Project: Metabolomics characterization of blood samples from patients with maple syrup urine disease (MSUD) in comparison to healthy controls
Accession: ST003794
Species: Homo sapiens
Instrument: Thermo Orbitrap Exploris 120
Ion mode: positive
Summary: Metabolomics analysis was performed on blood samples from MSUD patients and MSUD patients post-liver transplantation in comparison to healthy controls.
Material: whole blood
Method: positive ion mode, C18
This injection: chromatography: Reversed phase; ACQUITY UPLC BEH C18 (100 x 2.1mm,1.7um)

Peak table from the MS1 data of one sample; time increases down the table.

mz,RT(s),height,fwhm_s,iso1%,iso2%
82.524,292,8.3e5,6,-,-
82.014,292,1.2e7,7,-,-
104.063,292,1.4e6,7,-,-
151.028,292,8.1e5,22,-,-
100.025,293,1.3e7,6,-,-
88.112,293,9.7e6,9,-,-
74.033,293,3.9e6,12,-,-
104.061,293,2.3e6,13,-,-
94.065,293,1.2e6,5,-,-
243.087,293,9.0e5,2,-,-
383.263,294,1.1e6,7,-,-
125.112,295,1.7e6,63,-,-
405.245,295,1.6e6,12,-,-
114.074,295,7.6e6,3,-,-
84.095,295,2.5e6,10,-,-
82.014,296,1.3e7,5,-,-
266.195,296,1.7e6,3,23,-
88.112,296,9.6e6,2,-,-
114.073,296,8.0e6,2,-,-
333.201,297,1.6e6,3,-,-
120.081,298,4.3e6,51,-,-
74.033,298,4.2e6,16,-,-
88.112,298,9.7e6,3,-,-
355.062,299,1.6e6,4,-,-
94.049,299,8.4e5,3,-,-
83.086,299,6.2e6,2,-,-
104.061,299,2.0e6,12,-,-
94.065,300,1.3e6,6,-,-
82.014,300,1.3e7,12,-,-
102.092,300,1.3e7,10,-,-
100.025,300,1.2e7,7,-,-
85.102,300,2.4e6,59,-,-
145.034,300,1.9e6,178,-,-
94.049,302,8.4e5,24,-,-
114.074,302,8.5e6,5,-,-
117.991,302,2.3e6,102,-,-
102.034,302,2.2e6,65,-,-
585.252,303,1.7e6,2,-,-
94.065,303,1.2e6,5,-,-
291.242,303,7.7e5,2,-,-
